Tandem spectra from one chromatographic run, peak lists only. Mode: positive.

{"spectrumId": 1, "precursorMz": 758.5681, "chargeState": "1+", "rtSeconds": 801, "mass": [419.340,422.376,443.414,478.369,479.369,480.480,496.356,497.346,498.342,502.351,503.337,504.363,520.314,521.344,522.297,574.518,575.530,576.523,577.549,635.669,698.600,699.596], "abundance": [1,3,2,38,13,1,100,30,4,69,21,4,19,7,2,2,24,10,2,2,3,2]}

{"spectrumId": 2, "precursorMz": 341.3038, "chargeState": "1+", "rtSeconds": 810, "mass": [103.142,109.149,121.149,135.176,139.164,149.189,151.164,153.193,159.180,165.167,167.186,173.208,187.173,191.197,193.221,201.188,215.242,229.230,277.321,295.312,309.351,323.391], "abundance": [13,100,8,12,10,10,32,10,6,17,8,12,14,6,14,14,14,15,16,13,41,16]}

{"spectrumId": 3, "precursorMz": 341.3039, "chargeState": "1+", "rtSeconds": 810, "mass": [103.117,109.089,111.142,123.117,125.125,135.126,137.100,149.151,151.116,165.130,179.151,187.129,193.159,201.141,215.239,229.185,249.277,267.321,277.305,285.328,309.304,323.347], "abundance": [3,25,16,21,5,3,12,3,7,4,3,3,3,4,3,3,10,26,4,100,9,4]}

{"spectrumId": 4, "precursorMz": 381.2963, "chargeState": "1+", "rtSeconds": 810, "mass": [187.131,189.164,210.093,211.219,237.035,255.320,269.090,279.280,280.326,291.256,321.213,325.139,325.999,335.355,336.333,349.395,351.002,353.364,362.436,363.387,364.351,366.314], "abundance": [11,11,26,10,11,36,20,11,17,20,26,75,12,72,33,100,13,30,10,55,9,11]}

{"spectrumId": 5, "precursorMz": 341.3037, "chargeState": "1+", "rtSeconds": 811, "mass": [97.132,103.128,111.149,121.082,123.127,137.144,149.143,151.138,173.141,177.156,187.166,201.181,215.216,229.265,249.312,267.322,285.351,285.979,291.311,295.199,309.360,323.376], "abundance": [2,2,16,3,22,13,3,7,2,2,3,5,4,4,11,26,100,3,2,2,9,3]}

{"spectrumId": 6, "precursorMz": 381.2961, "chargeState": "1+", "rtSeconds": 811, "mass": [210.123,211.106,235.268,251.214,253.252,269.154,283.283,291.072,305.712,307.324,321.239,325.250,333.770,335.249,336.364,337.210,338.215,349.309,350.319,351.226,352.311,363.416], "abundance": [30,17,9,11,9,36,28,8,11,7,24,26,7,56,20,12,9,100,18,13,9,71]}

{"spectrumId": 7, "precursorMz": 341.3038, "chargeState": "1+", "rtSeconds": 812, "mass": [117.094,121.125,125.157,137.158,139.144,149.148,151.178,153.199,159.156,165.158,167.177,173.173,179.192,187.138,193.191,201.195,215.214,229.284,243.297,247.309,309.351,323.348], "abundance": [15,18,34,100,19,21,60,23,17,30,13,21,25,27,22,36,35,23,14,15,67,28]}

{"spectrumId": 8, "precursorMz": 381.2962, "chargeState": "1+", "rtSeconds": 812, "mass": [145.142,210.109,247.177,255.278,265.318,269.100,279.315,291.281,293.134,307.355,320.317,321.341,324.329,325.210,335.374,336.271,337.278,338.322,349.365,353.107,362.031,363.372], "abundance": [14,27,12,23,21,18,14,16,11,10,22,28,10,32,36,39,26,26,36,11,13,100]}

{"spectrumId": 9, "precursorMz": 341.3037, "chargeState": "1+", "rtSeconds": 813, "mass": [103.102,109.145,123.149,125.136,137.137,149.175,151.192,153.168,159.167,165.165,167.148,173.119,179.165,187.174,193.188,201.173,215.233,229.259,249.311,277.307,309.314,323.341], "abundance": [10,100,90,21,51,10,32,14,8,14,8,9,13,12,11,15,15,13,44,10,27,12]}

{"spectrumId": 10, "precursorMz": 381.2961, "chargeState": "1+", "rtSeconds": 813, "mass": [187.116,208.982,210.111,255.316,266.305,279.284,280.247,299.225,321.193,323.381,324.344,325.223,335.269,337.299,338.278,339.326,346.392,349.242,350.323,351.110,363.364,364.678], "abundance": [7,7,30,21,8,14,16,10,29,9,9,22,39,12,11,13,7,100,15,12,50,12]}

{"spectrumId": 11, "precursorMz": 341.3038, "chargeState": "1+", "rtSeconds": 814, "mass": [107.131,131.154,135.177,153.198,159.168,163.185,167.183,173.208,179.223,181.203,187.227,191.172,193.243,205.189,219.240,229.290,277.327,295.293,297.330,298.274,309.331,312.199], "abundance": [24,28,48,50,40,43,38,48,72,14,70,30,78,14,12,57,36,22,11,13,100,11]}

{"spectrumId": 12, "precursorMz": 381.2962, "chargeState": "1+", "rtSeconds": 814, "mass": [149.188,210.145,235.105,245.210,259.257,269.248,280.215,283.350,291.187,293.177,307.268,321.256,321.914,325.134,335.267,336.366,337.304,338.242,339.402,349.315,351.336,363.392], "abundance": [18,44,20,25,18,32,20,50,21,38,19,57,16,18,78,40,25,29,22,100,27,80]}

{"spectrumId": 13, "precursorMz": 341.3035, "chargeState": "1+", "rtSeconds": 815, "mass": [103.116,121.106,123.154,135.124,137.164,151.163,153.171,163.151,165.175,173.195,177.223,179.196,187.219,193.178,201.182,215.241,229.221,267.335,285.356,285.962,309.351,323.323], "abundance": [3,2,24,3,13,8,2,2,6,2,2,3,3,3,5,5,3,27,100,4,4,2]}

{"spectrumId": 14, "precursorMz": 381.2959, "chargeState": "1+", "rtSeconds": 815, "mass": [210.136,223.242,251.233,253.295,255.289,269.140,279.154,283.300,292.031,293.177,305.323,321.283,325.315,335.300,336.265,345.257,349.121,351.091,352.065,353.153,354.315,362.845], "abundance": [85,26,20,21,40,35,24,69,21,26,23,38,34,63,100,26,100,40,26,29,37,31]}

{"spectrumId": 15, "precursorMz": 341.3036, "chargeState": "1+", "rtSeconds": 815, "mass": [103.132,117.153,125.142,137.162,139.161,145.192,149.181,151.168,163.198,165.216,173.205,179.191,181.182,187.185,193.231,207.162,215.255,229.244,243.265,277.278,309.361,323.385], "abundance": [21,14,36,100,17,10,13,47,10,35,13,25,6,29,22,12,30,19,14,13,43,22]}

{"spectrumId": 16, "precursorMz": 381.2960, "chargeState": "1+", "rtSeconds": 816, "mass": [137.181,167.117,173.188,210.239,255.280,280.762,298.349,307.260,308.224,321.331,324.301,325.279,335.379,336.364,337.399,345.337,348.164,349.324,363.375,364.006,364.925,377.190], "abundance": [8,16,10,14,13,7,9,12,14,55,10,33,24,25,10,14,15,74,100,10,8,11]}

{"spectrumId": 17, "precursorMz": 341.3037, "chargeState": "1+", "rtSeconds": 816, "mass": [113.148,123.165,137.171,139.121,149.185,151.194,153.190,163.179,165.199,167.168,173.177,181.189,187.176,191.180,193.168,201.187,205.228,207.233,229.263,295.280,309.373,323.378], "abundance": [6,100,59,11,10,32,13,7,19,9,8,6,19,3,13,17,5,6,12,4,33,11]}

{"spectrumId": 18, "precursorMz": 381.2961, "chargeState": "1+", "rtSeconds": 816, "mass": [135.124,155.056,166.967,172.973,210.110,255.223,265.317,269.068,281.185,291.229,303.167,321.295,322.141,325.287,335.315,345.287,349.331,350.861,362.361,363.390,364.388,379.343], "abundance": [12,12,11,12,30,28,30,61,12,16,11,65,22,49,88,15,100,30,13,68,11,13]}

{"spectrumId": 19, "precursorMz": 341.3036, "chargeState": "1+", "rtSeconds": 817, "mass": [103.104,109.135,111.144,123.109,125.142,135.113,137.074,139.151,151.123,153.061,165.201,173.162,179.143,187.103,201.123,215.209,229.262,249.269,265.303,267.285,285.350,309.276], "abundance": [3,26,14,21,4,3,13,3,6,3,4,3,3,4,3,4,3,9,3,24,100,5]}

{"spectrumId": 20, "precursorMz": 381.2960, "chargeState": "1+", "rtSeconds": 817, "mass": [210.085,213.059,263.298,267.160,269.199,279.283,283.314,293.285,307.291,321.327,322.185,323.362,325.279,335.142,337.215,339.282,345.400,349.230,349.977,353.388,363.383,375.305], "abundance": [27,12,10,16,29,10,21,22,21,70,14,12,10,51,15,10,22,72,14,29,100,13]}

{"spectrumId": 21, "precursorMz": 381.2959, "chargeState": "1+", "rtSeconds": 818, "mass": [138.953,171.155,210.146,251.247,255.309,269.164,279.216,282.243,291.234,293.308,311.715,320.147,321.358,323.399,324.886,335.405,337.356,345.370,349.213,350.274,362.347,363.445], "abundance": [9,10,29,12,29,10,21,11,14,11,13,11,37,21,34,28,26,13,69,16,15,100]}

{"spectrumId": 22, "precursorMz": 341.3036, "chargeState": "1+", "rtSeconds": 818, "mass": [103.105,109.143,111.130,123.139,125.103,135.096,137.157,139.137,151.118,165.188,167.169,173.113,187.114,193.173,201.150,215.231,229.225,243.289,249.299,267.307,285.343,309.331], "abundance": [3,27,16,20,4,2,13,3,7,3,2,3,4,3,4,4,3,2,9,24,100,6]}

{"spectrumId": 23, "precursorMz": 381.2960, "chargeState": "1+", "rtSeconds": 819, "mass": [167.091,183.051,210.056,253.204,255.203,269.130,289.341,293.301,307.235,317.357,321.234,323.392,325.244,335.328,336.379,340.368,348.254,349.273,353.135,355.309,363.300,364.308], "abundance": [9,17,27,13,15,49,9,9,19,11,100,18,16,59,37,19,9,27,13,10,67,21]}

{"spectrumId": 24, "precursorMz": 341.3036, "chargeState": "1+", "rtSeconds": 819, "mass": [103.130,113.091,117.131,123.148,131.110,137.145,145.180,151.182,159.187,163.165,165.213,167.169,177.168,191.235,201.185,207.256,215.183,229.281,247.306,277.308,286.208,309.370], "abundance": [12,4,9,100,5,65,5,31,6,9,18,11,11,6,21,7,20,15,9,7,5,21]}

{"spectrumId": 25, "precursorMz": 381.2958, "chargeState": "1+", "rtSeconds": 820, "mass": [167.034,210.133,223.151,232.097,237.096,255.201,269.061,281.257,283.327,291.363,307.377,321.327,322.374,323.355,325.321,337.345,338.330,345.342,349.203,350.045,353.256,366.773], "abundance": [27,47,33,15,28,22,38,33,73,24,32,100,43,23,17,68,27,66,96,21,19,16]}

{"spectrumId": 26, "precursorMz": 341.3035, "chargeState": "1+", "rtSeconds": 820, "mass": [103.127,109.127,111.148,117.102,121.075,123.112,125.121,137.144,149.108,151.138,153.175,167.148,173.107,179.223,187.113,201.181,215.228,229.280,267.330,277.295,285.341,309.319], "abundance": [3,26,16,2,2,21,4,13,2,7,3,2,2,3,4,5,5,3,26,2,100,5]}

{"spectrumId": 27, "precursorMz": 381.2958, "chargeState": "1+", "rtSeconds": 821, "mass": [189.123,213.234,215.161,223.080,239.264,247.022,251.247,291.214,292.998,311.166,313.196,319.070,321.216,324.165,335.341,336.256,337.240,345.353,348.341,349.370,351.332,363.297], "abundance": [21,17,12,18,17,16,17,11,18,15,12,20,100,18,70,58,38,35,15,88,20,40]}

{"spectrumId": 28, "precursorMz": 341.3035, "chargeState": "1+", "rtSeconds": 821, "mass": [103.142,109.129,111.117,123.123,125.145,135.144,137.136,149.134,165.157,167.120,173.148,177.160,179.180,187.131,193.149,201.166,215.173,229.207,243.234,267.325,285.340,309.322], "abundance": [3,26,17,23,4,2,13,2,4,2,2,2,4,4,4,4,3,2,2,24,100,5]}

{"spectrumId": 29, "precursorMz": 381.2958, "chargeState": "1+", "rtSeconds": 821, "mass": [167.087,209.171,210.153,211.026,221.240,247.228,255.294,281.875,292.058,293.185,307.289,320.228,321.361,334.331,335.387,336.412,345.349,348.375,349.217,350.218,363.354,372.326], "abundance": [32,16,58,26,13,14,25,46,22,25,20,14,89,19,70,88,82,21,100,24,99,19]}

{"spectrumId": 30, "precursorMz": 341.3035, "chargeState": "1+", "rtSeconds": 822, "mass": [129.171,139.184,149.177,151.199,167.186,177.227,187.220,191.237,201.234,207.254,215.226,229.275,247.305,254.199,277.308,295.280,296.290,309.337,323.393], "abundance": [8,25,31,100,27,18,49,13,63,19,59,40,30,8,33,12,7,73,40]}

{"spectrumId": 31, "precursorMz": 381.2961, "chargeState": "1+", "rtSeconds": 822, "mass": [135.029,175.185,199.190,210.075,213.936,255.182,278.253,280.224,301.361,305.349,321.377,324.927,333.301,335.361,336.310,337.306,338.872,349.273,350.063,353.369,363.401,364.378], "abundance": [10,11,12,25,8,9,9,9,8,7,89,24,14,64,45,31,14,72,15,20,100,10]}

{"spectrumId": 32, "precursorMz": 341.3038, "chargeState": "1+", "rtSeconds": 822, "mass": [103.125,123.154,131.135,137.156,145.189,149.168,151.195,153.145,173.147,179.152,187.151,193.188,207.241,215.212,229.267,243.274,249.307,265.312,277.318,285.971,295.309,309.343], "abundance": [16,100,7,76,6,16,36,9,13,13,20,13,5,21,18,7,47,12,9,20,4,21]}

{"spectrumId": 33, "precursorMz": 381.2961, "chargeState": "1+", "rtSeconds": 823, "mass": [210.115,213.207,229.207,243.816,262.210,280.322,281.332,291.038,293.338,309.382,309.987,321.353,324.307,334.717,335.418,336.228,337.251,345.242,346.340,349.224,363.402,371.178], "abundance": [51,11,20,18,12,11,10,11,12,14,13,100,12,23,40,53,27,37,18,96,34,10]}

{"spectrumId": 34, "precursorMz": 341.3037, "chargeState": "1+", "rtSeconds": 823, "mass": [117.126,123.122,125.133,135.162,137.150,139.128,149.122,151.160,153.150,165.163,167.143,173.169,193.180,201.152,215.261,229.214,265.313,267.316,277.340,285.351,309.363,323.299], "abundance": [2,20,5,3,13,2,3,7,3,4,2,3,3,3,4,3,3,26,2,100,7,3]}

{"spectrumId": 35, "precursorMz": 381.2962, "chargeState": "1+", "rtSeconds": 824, "mass": [195.004,210.058,215.220,241.240,269.054,280.221,305.311,321.343,321.964,323.235,325.157,334.839,336.273,337.331,338.317,339.264,345.361,349.296,351.184,354.352,363.416,364.445], "abundance": [11,20,10,13,16,13,9,100,20,12,17,8,23,27,16,18,22,80,8,14,78,19]}

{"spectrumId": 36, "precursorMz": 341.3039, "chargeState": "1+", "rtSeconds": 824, "mass": [103.112,109.133,117.138,121.159,123.157,125.162,137.127,139.171,149.117,151.173,163.172,165.169,167.154,173.181,187.153,201.176,207.235,229.272,267.329,285.351,309.373,323.396], "abundance": [3,23,2,2,18,4,13,2,2,7,2,5,3,2,4,3,1,2,26,100,7,2]}

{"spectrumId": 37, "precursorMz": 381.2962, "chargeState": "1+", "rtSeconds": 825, "mass": [128.091,201.153,210.140,219.232,253.265,280.305,307.292,310.214,321.337,323.324,324.856,335.319,336.289,337.063,338.201,342.172,345.164,349.294,351.307,362.327,363.411,372.219], "abundance": [8,7,10,13,8,12,23,11,100,10,43,35,23,14,11,13,39,60,21,18,39,16]}

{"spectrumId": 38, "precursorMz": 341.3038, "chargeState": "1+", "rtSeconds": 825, "mass": [109.111,111.150,117.148,123.146,125.142,137.154,139.146,151.189,159.176,163.207,165.191,173.180,187.184,193.213,201.212,215.200,229.217,247.290,267.323,285.339,285.991,323.396], "abundance": [25,16,2,22,6,16,3,6,2,2,4,2,3,4,4,5,3,2,24,100,3,3]}

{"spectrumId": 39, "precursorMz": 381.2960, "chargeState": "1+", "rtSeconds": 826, "mass": [147.080,210.107,265.304,269.073,280.282,283.302,293.334,294.160,301.201,305.283,307.226,311.343,321.333,323.376,325.129,336.319,337.267,338.328,345.318,348.715,349.391,363.339], "abundance": [8,23,10,18,14,34,18,15,8,13,9,16,100,17,17,16,33,7,21,18,23,87]}

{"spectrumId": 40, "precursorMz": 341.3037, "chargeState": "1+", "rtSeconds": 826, "mass": [103.130,109.126,121.160,123.142,125.142,135.137,137.141,139.114,151.148,153.187,165.173,173.128,179.201,187.126,193.216,201.167,229.238,249.308,267.322,285.352,309.361,323.379], "abundance": [3,24,2,21,5,2,16,3,6,2,4,3,4,4,3,4,4,11,26,100,4,3]}

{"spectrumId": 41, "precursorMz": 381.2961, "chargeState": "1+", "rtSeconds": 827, "mass": [129.159,167.168,210.099,255.271,269.157,276.869,281.227,282.229,283.335,287.904,291.352,297.311,301.183,305.290,321.330,331.345,334.742,339.402,349.384,350.176,351.309,363.299], "abundance": [11,17,15,15,15,7,13,10,53,19,25,7,10,9,100,7,12,8,100,7,21,40]}

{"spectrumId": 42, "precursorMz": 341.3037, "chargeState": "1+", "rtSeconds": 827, "mass": [103.084,109.095,111.116,121.124,123.134,125.123,135.122,137.132,151.132,153.146,165.132,187.119,193.217,201.092,215.170,229.173,247.306,249.285,267.310,285.348,309.312,323.333], "abundance": [3,24,17,3,21,6,3,13,8,3,4,4,3,3,4,4,3,9,26,100,6,3]}

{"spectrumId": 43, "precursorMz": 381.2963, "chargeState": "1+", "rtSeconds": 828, "mass": [147.146,210.200,211.215,235.080,245.222,280.308,283.277,294.350,307.196,319.246,321.363,325.228,335.335,336.353,337.415,345.322,348.752,349.412,351.421,362.374,363.446,364.268], "abundance": [7,8,13,11,9,12,32,8,8,8,100,14,35,11,21,41,7,31,10,8,64,9]}

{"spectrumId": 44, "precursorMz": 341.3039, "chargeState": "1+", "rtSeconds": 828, "mass": [103.102,109.108,111.138,117.100,123.136,125.129,135.119,137.150,139.138,151.122,165.142,173.113,187.161,193.183,201.248,215.275,229.236,249.297,277.329,285.355,309.314,323.328], "abundance": [3,24,14,2,21,5,2,13,2,7,4,2,4,3,4,5,2,9,2,100,6,2]}

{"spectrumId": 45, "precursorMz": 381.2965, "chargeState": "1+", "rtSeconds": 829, "mass": [166.902,210.120,213.135,255.220,267.300,268.831,271.178,283.320,293.365,305.271,321.285,322.121,324.999,335.206,336.320,337.174,338.285,345.354,348.998,352.314,362.441,363.373], "abundance": [5,19,5,20,6,9,8,30,6,10,100,6,13,16,19,7,13,26,28,12,8,58]}

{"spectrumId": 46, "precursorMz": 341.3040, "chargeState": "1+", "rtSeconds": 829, "mass": [103.131,109.146,121.141,123.167,125.152,135.147,137.180,151.188,153.168,165.191,173.160,177.184,179.172,187.169,191.185,193.212,201.231,215.237,247.287,277.327,309.346,323.400], "abundance": [10,100,11,92,20,11,55,27,11,17,11,6,16,20,6,12,15,18,8,9,25,11]}

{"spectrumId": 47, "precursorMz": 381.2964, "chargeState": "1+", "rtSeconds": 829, "mass": [147.135,169.131,210.125,267.315,269.196,285.149,291.297,292.973,321.321,324.310,325.316,335.259,336.347,337.298,338.415,345.274,346.361,349.394,350.264,351.297,361.439,375.344], "abundance": [4,4,16,4,7,5,10,5,100,4,14,41,22,18,4,25,4,37,5,5,6,4]}

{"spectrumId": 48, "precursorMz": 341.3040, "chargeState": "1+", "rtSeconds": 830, "mass": [103.125,121.113,125.167,137.148,149.162,151.155,165.171,167.150,173.094,179.213,187.122,193.214,201.156,215.209,229.241,247.298,249.292,265.314,277.309,285.357,309.320,323.324], "abundance": [3,3,5,13,2,6,3,2,2,3,4,3,3,4,3,2,10,2,3,100,7,3]}

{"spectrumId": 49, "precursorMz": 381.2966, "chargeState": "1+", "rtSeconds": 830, "mass": [181.134,237.078,255.276,265.314,269.236,285.245,287.293,291.334,293.276,305.374,317.395,321.326,323.370,326.250,336.301,338.673,345.385,349.378,351.250,363.321,364.441,377.402], "abundance": [11,14,15,9,29,12,12,26,9,32,9,100,12,9,40,15,33,77,14,46,10,11]}

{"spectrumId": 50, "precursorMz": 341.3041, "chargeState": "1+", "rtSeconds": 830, "mass": [97.116,117.135,121.139,123.155,125.146,137.169,149.156,151.180,153.175,165.187,167.190,173.152,177.218,187.108,193.211,201.204,215.232,229.290,267.337,277.335,309.315,323.392], "abundance": [8,9,9,93,17,56,11,27,10,18,10,14,9,14,19,15,16,12,100,9,31,12]}

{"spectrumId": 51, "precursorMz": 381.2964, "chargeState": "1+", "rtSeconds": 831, "mass": [163.208,167.208,210.181,235.117,280.279,291.128,293.036,305.263,307.332,311.176,323.394,325.253,335.314,336.897,338.305,345.205,349.207,350.009,351.053,353.042,361.370,363.443], "abundance": [12,8,21,12,13,10,10,22,23,12,11,19,100,31,12,60,64,16,13,18,9,47]}

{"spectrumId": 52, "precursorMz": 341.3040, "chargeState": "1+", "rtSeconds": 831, "mass": [109.114,111.147,123.154,125.125,135.107,137.149,139.170,151.144,153.161,165.170,173.111,179.227,187.105,193.202,201.170,215.189,229.275,249.293,267.323,277.301,309.324,323.356], "abundance": [81,49,74,15,8,50,10,22,8,15,9,10,15,11,14,10,10,39,100,10,25,10]}

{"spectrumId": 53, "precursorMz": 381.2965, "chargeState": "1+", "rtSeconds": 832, "mass": [167.137,210.179,239.264,253.296,269.283,283.336,291.087,293.127,301.280,303.350,305.334,309.306,315.664,318.730,321.297,325.100,335.303,338.350,349.341,351.130,353.319,363.400], "abundance": [5,11,10,10,10,26,4,6,12,5,12,8,4,4,100,19,61,5,53,6,9,30]}

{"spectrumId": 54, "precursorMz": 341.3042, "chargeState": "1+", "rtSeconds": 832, "mass": [103.124,109.129,111.137,123.144,137.155,151.163,153.125,165.161,167.148,173.126,179.204,187.129,193.207,201.202,215.201,229.279,265.334,267.329,277.290,285.358,309.335,323.359], "abundance": [3,26,15,22,14,8,3,4,3,4,3,4,3,4,3,2,3,26,3,100,8,4]}

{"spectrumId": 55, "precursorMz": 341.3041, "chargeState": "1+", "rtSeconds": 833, "mass": [103.094,111.140,117.090,123.130,125.138,135.118,137.155,151.168,167.185,173.104,179.148,187.150,193.212,201.151,215.274,229.213,249.300,267.337,277.276,285.356,309.346,323.343], "abundance": [3,15,3,23,4,3,12,7,2,2,3,4,3,5,5,3,10,28,4,100,9,5]}

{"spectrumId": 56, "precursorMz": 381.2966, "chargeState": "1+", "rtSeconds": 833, "mass": [175.208,187.226,189.127,209.129,210.059,269.283,283.253,293.285,323.285,325.124,335.169,336.270,337.415,338.336,345.255,348.381,349.285,350.020,351.134,351.961,363.378,365.977], "abundance": [10,11,9,9,12,13,46,14,19,44,63,19,10,10,70,17,100,9,15,10,57,12]}

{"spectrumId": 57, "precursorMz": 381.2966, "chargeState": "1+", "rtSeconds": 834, "mass": [210.070,255.279,274.166,279.231,280.208,283.187,291.091,293.031,311.259,321.248,325.228,335.184,336.196,337.070,345.252,347.293,349.250,350.662,351.369,353.240,363.300,364.083], "abundance": [23,18,7,13,14,38,9,7,24,100,21,57,52,14,52,9,72,10,11,21,72,13]}

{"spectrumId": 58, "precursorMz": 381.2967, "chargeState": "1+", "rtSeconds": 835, "mass": [166.953,210.144,211.142,269.188,279.304,280.168,293.262,306.170,318.805,321.284,325.261,335.308,336.256,337.338,345.370,346.416,349.199,350.174,351.134,353.312,362.670,363.448], "abundance": [6,20,6,15,6,9,7,5,8,100,21,37,9,16,80,6,47,11,7,7,16,65]}

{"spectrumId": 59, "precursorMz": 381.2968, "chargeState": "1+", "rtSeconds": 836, "mass": [210.102,265.254,269.243,280.225,283.310,293.183,295.340,307.376,309.109,321.337,323.362,325.284,334.294,335.361,336.206,337.253,338.206,345.275,349.221,351.133,363.414,364.669], "abundance": [14,12,16,12,24,14,12,13,10,100,22,31,12,54,20,14,9,55,60,12,59,8]}

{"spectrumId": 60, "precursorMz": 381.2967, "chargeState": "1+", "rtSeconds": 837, "mass": [199.190,210.183,237.106,264.757,269.051,280.293,283.269,291.158,293.198,305.350,321.261,323.260,325.191,335.344,337.259,345.352,349.322,351.218,353.358,362.352,363.382,364.289], "abundance": [6,13,6,6,12,7,16,7,18,10,100,7,26,43,12,50,30,9,6,11,43,6]}

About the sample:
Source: Homo sapiens
Mass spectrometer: LTQ Orbitrap Velos (Thermo Scientific)
Material: maternal plasma
Data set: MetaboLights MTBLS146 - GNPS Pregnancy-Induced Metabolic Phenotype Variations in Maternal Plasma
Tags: Homo sapiens
Repository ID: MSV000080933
